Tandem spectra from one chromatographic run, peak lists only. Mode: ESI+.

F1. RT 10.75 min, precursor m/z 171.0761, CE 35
High | 89.1055; 153.1010
Mid | 139.0807
Low | 129.1350; 130.1152; 135.1328; 143.1092; 154.1190

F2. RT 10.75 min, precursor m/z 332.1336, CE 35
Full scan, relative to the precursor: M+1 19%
High | 314.2451
Low | 136.1265; 152.1428; 170.1238

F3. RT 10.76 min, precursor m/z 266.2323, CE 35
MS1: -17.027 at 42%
High | 202.0714; 238.0031; 248.1031; 249.0820
Mid | 166.0263; 167.2086; 174.1789; 221.2480; 223.0742; 225.1128; 251.1024
Low | 136.0816; 188.0805; 192.0832; 193.0250; 194.0184; 203.2187; 220.1054; 221.9785; 236.2337; 239.0488; 250.1365

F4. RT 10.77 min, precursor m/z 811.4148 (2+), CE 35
High | 680.1711; 736.9925
Mid | 666.1258; 680.9606; 722.6884; 736.3010; 788.1912; 1164.5808; 1165.5767
Low | 666.9380; 728.1264; 737.9073; 789.0170; 793.1029; 794.0038; 801.6674; 994.4933; 1065.5094; 1066.5339; 1166.6489; 1221.6920; 1222.6456

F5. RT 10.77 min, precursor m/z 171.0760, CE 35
High | 153.1355
Mid | 130.1661; 135.1461; 139.0881; 154.1162
Low | 99.1128; 109.0812; 125.0562; 141.1073; 143.1089

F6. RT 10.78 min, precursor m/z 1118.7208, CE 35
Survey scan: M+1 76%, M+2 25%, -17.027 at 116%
High | 666.4297

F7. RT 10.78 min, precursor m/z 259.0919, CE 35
High | 130.0950

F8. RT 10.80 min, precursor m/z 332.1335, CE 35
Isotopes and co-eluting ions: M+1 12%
High | 314.1507
Low | 152.1802; 170.0968

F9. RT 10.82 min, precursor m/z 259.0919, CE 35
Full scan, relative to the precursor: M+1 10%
High | 130.1130

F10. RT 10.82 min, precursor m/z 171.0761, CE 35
High | 153.0914
Mid | 130.1575; 139.1482; 143.1823
Low | 96.9246; 111.1480; 115.1190; 125.0925; 136.1800; 154.1268

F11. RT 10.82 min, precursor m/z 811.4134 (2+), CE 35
High | 680.3428; 737.0035
Mid | 666.2398; 722.7359; 736.2740; 788.2670; 1165.5725
Low | 308.2522; 666.9813; 723.4197; 728.0372; 738.0696; 788.9142; 793.0751; 793.8099; 802.1144; 994.4421; 1065.3889; 1066.4860; 1164.5460; 1166.7681; 1222.5364

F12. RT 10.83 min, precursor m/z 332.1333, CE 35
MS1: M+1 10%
High | 314.1079
Low | 152.1850; 170.1184

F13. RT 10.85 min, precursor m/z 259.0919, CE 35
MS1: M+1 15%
High | 130.0696

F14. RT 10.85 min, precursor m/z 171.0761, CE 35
High | 89.0758; 153.1164
Mid | 139.0785
Low | 125.1028; 129.0411; 130.1251; 135.1581; 154.1389

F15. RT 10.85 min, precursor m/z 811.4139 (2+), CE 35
High | 680.0875; 736.5966
Mid | 666.0574; 737.5032; 788.5001; 1164.5140; 1165.5232
Low | 308.2202; 681.0201; 722.3619; 723.0414; 727.7589; 787.7495; 793.3111; 801.7011; 994.3765; 995.5339; 1065.4507; 1066.4735; 1166.5881; 1221.6174; 1222.7673

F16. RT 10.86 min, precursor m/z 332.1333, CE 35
High | 314.1598
Low | 108.1199; 152.1325; 170.0932

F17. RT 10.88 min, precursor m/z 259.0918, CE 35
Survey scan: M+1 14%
High | 130.0762

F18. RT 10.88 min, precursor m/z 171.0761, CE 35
High | 153.0806
Mid | 72.0599; 139.0948; 154.1055
Low | 113.1369; 125.1091; 127.1623; 129.1570; 130.1483; 135.1002; 143.0240; 150.0506

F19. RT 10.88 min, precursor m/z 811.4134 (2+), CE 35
High | 680.1591; 736.3662; 737.0622
Mid | 666.1245; 680.9906; 723.1014; 788.2667; 1164.5281; 1165.5397
Low | 667.0272; 728.6338; 789.0517; 792.7035; 793.6802; 801.7639; 994.3262; 995.4004; 1065.4359; 1066.4261; 1166.5808; 1221.6783; 1222.5980

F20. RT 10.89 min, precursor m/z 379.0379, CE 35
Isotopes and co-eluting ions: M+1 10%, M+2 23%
High | 310.9825
Mid | 309.9953

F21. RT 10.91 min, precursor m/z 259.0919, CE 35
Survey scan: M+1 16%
High | 130.1289

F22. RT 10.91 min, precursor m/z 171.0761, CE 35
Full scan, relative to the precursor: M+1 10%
High | 89.1075; 153.1053
Mid | 139.1125
Low | 125.0948; 130.1251; 143.1052; 154.1901

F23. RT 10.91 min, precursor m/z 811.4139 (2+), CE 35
High | 680.0992; 736.3353; 736.9844
Mid | 666.0706; 680.9168; 722.6249; 788.0906; 793.2213; 1065.4320; 1164.5513; 1165.5581; 1221.5314
Low | 439.2611; 456.2115; 727.7099; 788.9600; 794.0798; 801.7674; 994.4772; 1066.5264; 1166.6257; 1222.5916

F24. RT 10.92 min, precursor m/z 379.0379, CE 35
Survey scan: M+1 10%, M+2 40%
High | 310.9951
Mid | 309.9946

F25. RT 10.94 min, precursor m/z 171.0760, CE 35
High | 89.1149; 153.0896
Mid | 139.1554
Low | 83.0692; 111.0988; 125.0945; 130.1226; 143.0533; 150.1130; 154.1236

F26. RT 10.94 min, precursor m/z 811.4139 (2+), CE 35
High | 680.1927; 736.7490
Mid | 666.1187; 680.9660; 722.8159; 737.4760; 788.5776; 1165.5804
Low | 667.0223; 723.6075; 728.0709; 787.7863; 793.3310; 793.9993; 801.8198; 994.4658; 1065.5066; 1066.5580; 1164.5154; 1166.5741; 1221.4479; 1222.5381

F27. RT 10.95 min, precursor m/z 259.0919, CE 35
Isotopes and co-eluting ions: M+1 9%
High | 130.0824

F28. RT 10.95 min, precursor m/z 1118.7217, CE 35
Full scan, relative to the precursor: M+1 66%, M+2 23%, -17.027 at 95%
High | 664.3243

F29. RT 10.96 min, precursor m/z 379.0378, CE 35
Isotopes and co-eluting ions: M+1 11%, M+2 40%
High | 310.9647
Mid | 309.9822

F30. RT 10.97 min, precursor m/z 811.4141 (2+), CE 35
High | 736.6092
Mid | 666.0685; 679.8745; 680.5239; 722.6832; 737.4354; 788.1467; 1164.5480; 1165.6063
Low | 456.2363; 727.7320; 728.6511; 788.9461; 793.6208; 801.7376; 994.4634; 995.4937; 1065.5276; 1066.4603; 1166.4624; 1221.5293; 1222.6235

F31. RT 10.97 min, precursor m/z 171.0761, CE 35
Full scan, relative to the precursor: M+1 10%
High | 153.0708
Mid | 130.1241; 139.1375; 154.1582
Low | 94.9793; 99.1094; 109.1079; 113.0132; 129.1369; 143.1499; 162.1653

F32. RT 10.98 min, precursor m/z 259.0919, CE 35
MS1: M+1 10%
High | 130.0443

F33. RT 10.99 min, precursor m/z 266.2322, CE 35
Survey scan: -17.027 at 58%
High | 202.0343; 237.9620
Mid | 166.0845; 174.0447; 203.0582; 223.0903; 225.0398; 248.1127; 249.1302; 251.1324
Low | 138.0985; 166.9328; 178.1100; 191.0660; 193.2061; 195.0082; 220.0755; 222.1769; 225.9555; 238.9598; 242.9368; 250.0384

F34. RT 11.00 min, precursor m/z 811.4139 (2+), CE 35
High | 736.6555
Mid | 666.2313; 679.8359; 680.4821; 722.6496; 737.3688; 788.1846; 1164.5260
Low | 308.1691; 681.5173; 723.4464; 727.9586; 789.0206; 793.4588; 801.7986; 994.4271; 1065.4893; 1066.5188; 1165.5532; 1166.6844; 1221.5804; 1222.5562

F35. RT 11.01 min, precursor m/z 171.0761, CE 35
High | 89.1212
Mid | 72.0679; 139.1576; 153.1051
Low | 110.9912; 130.0529; 135.1602; 143.0457; 154.0478

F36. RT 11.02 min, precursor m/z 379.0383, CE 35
High | 311.0725
Mid | 310.0007

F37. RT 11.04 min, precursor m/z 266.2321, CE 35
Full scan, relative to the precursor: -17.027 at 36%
High | 237.9245; 249.1590
Mid | 166.1378; 166.9935; 201.9864; 221.9729; 225.0042; 248.0545; 251.0845
Low | 136.1494; 174.1091; 192.1532; 193.0986; 195.1552; 209.9806; 220.2218; 221.1857; 222.8334; 230.7949; 238.7827; 239.9709

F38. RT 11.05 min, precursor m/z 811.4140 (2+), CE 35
High | 680.5170; 736.7363
Mid | 679.7648; 722.7642; 737.5488; 788.5546; 1165.5541
Low | 665.8165; 666.4617; 681.4133; 723.6274; 727.7264; 787.9156; 793.1043; 794.0712; 995.4711; 1065.5409; 1066.5402; 1164.5288; 1166.4865; 1221.6111; 1222.6326

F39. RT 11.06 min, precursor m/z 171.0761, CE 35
High | 89.0883
Mid | 153.0674
Low | 97.0857; 111.1388; 130.1103; 139.1362; 143.0726; 154.0979

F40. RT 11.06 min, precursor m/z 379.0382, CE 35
High | 310.9598
Mid | 310.0464

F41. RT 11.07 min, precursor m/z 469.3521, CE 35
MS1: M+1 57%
High | 423.2127; 451.0299
Mid | 152.1915; 340.0816; 358.6987; 359.4146; 370.8899; 404.8114; 412.0662
Low | 302.8736; 306.0991; 309.2647; 336.8711; 341.9153; 346.3817; 348.0616; 368.2816; 377.0113; 378.8637; 406.9435; 416.1882; 440.9939

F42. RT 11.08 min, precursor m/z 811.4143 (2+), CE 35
High | 680.2598; 736.3209; 737.0308
Mid | 666.1454; 722.7432; 788.2311; 793.6859; 1164.4851; 1165.5612
Low | 666.9248; 681.5347; 723.5430; 727.7823; 737.9655; 789.0084; 801.8389; 994.5169; 1065.5315; 1066.4780; 1166.6720; 1221.5503; 1222.6241

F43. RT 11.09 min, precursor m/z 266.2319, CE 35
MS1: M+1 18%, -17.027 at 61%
High | 202.0667; 237.9746
Mid | 166.0218; 225.1156; 248.1403; 249.1283; 250.1723; 251.0016
Low | 138.1290; 165.1867; 167.0808; 168.1607; 174.1616; 192.2361; 203.0896; 210.0734; 222.1244; 223.2155; 236.2364; 239.0589

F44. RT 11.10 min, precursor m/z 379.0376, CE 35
High | 311.0441
Mid | 310.1106

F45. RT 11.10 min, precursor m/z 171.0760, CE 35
High | 153.0582
Mid | 129.9958; 139.0806; 154.0812
Low | 109.1314; 115.1331; 125.1169; 141.1777; 143.1796; 159.0472

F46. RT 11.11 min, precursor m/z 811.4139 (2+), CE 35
High | 680.1872; 736.9727
Mid | 666.1751; 681.0363; 722.8023; 736.2947; 788.2404; 1164.5181; 1165.5249
Low | 666.9154; 723.4981; 728.1472; 737.9414; 793.2460; 793.8970; 801.8462; 994.5506; 995.5462; 1065.5143; 1066.4941; 1166.4758; 1222.6028

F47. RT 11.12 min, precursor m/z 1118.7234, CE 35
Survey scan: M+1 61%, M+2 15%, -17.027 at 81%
High | 361.1942

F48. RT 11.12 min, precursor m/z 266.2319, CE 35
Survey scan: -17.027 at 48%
High | 202.0146; 238.0627
Mid | 166.0811; 248.2554; 249.1962; 249.9973; 251.0766
Low | 149.1660; 167.0458; 174.1322; 175.0086; 182.2014; 191.0948; 192.0826; 193.1091; 220.2076; 221.1429; 222.0942; 222.8568; 224.1282; 236.1454; 239.8530

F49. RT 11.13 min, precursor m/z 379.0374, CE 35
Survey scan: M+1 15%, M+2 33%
High | 310.0791; 310.9659

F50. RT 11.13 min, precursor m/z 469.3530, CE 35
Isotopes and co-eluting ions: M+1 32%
High | 321.8306; 340.0234; 378.3362; 408.3579; 423.1610; 450.9272
Mid | 323.0551; 341.1482; 379.2848; 410.2485; 424.7632; 432.7849; 454.3517
Low | 177.9935; 240.9699; 261.9911; 334.4164; 352.3756; 357.4032; 359.3378; 433.9131; 452.1104

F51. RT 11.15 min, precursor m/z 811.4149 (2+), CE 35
High | 680.0499; 736.3208; 737.0270
Mid | 666.1100; 681.0015; 722.6470; 788.0612; 1164.4817; 1165.5306
Low | 666.9734; 723.4734; 727.6668; 788.8929; 793.2186; 793.9634; 802.1539; 994.4355; 1065.4597; 1066.5043; 1166.5557; 1221.5784; 1222.5684

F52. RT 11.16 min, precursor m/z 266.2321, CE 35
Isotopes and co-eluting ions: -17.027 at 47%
High | 201.9811; 237.9824; 249.1553
Mid | 166.1442; 174.1505; 221.9703; 222.9820; 225.1156; 251.0798
Low | 119.0679; 138.0769; 166.9311; 175.1118; 192.1347; 197.1575; 203.0069; 220.1436; 233.7698; 236.2254; 239.1502; 250.0044; 257.1286

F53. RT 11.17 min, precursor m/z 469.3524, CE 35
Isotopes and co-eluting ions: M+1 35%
High | 450.7334
Mid | 257.1616; 323.1255; 333.0297; 340.0429; 341.0374; 347.9820; 352.9317; 354.9342; 356.0278; 365.0400; 423.8313; 424.8718; 425.7388; 437.8524
Low | 289.1323; 314.8165; 394.1637; 409.3614; 452.0334

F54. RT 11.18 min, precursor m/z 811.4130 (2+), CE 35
High | 680.4748; 736.7298
Mid | 666.1176; 679.7579; 722.8500; 737.4023; 788.3005; 1164.5515; 1165.5594
Low | 681.5148; 727.8766; 738.0438; 788.9776; 793.6105; 794.5210; 801.8738; 995.5020; 1065.5967; 1066.5649; 1166.6438; 1221.5365; 1222.6729

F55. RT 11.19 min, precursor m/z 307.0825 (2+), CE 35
High | 130.1117; 275.6255; 298.5752; 355.1089; 484.0631
Mid | 242.6157; 269.6350; 299.1964; 409.1960; 538.2379
Low | 131.1811; 179.0311; 211.1130; 243.2452; 260.8162; 270.2784; 289.0765; 356.1757; 381.0599; 466.1914; 485.1029; 539.1714

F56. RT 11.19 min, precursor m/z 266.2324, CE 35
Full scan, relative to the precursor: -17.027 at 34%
High | 201.9572; 238.0372
Mid | 224.9923; 248.2989; 249.2218; 251.0530
Low | 173.8615; 191.1372; 192.1402; 193.0943; 193.8914; 207.1460; 208.9770; 220.0407; 221.0541; 222.2325; 223.2368; 230.2099; 234.2266; 236.2403; 242.9600; 250.0297

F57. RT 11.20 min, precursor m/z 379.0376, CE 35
High | 310.9476
Mid | 309.9972

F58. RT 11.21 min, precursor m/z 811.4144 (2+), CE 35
High | 680.2050; 736.7576
Mid | 666.1235; 680.9957; 722.7382; 737.5126; 788.3034; 1164.5454; 1165.5232
Low | 308.2597; 667.0539; 723.4785; 728.1554; 789.0060; 793.5685; 802.1384; 994.3882; 1065.5012; 1066.4878; 1166.5779; 1221.6382; 1222.6094

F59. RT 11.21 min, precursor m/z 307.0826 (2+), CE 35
High | 130.1054; 275.6154; 298.5396; 355.0664; 484.0980
Mid | 242.7611; 269.5791; 409.1034; 538.0967
Low | 131.1862; 230.9855; 243.8032; 270.2576; 299.1854; 356.1141; 381.1030; 485.2493

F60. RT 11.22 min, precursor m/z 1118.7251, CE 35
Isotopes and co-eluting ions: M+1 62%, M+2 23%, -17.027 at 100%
High | 648.2458

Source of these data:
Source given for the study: Brassica oleracea var. capitata
MS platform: LTQ-FT (Thermo Fisher Scientific)
This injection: cultivar: Teruyoshi; tissue: leaf; organism: Brassica oleracea var. capitata
Study: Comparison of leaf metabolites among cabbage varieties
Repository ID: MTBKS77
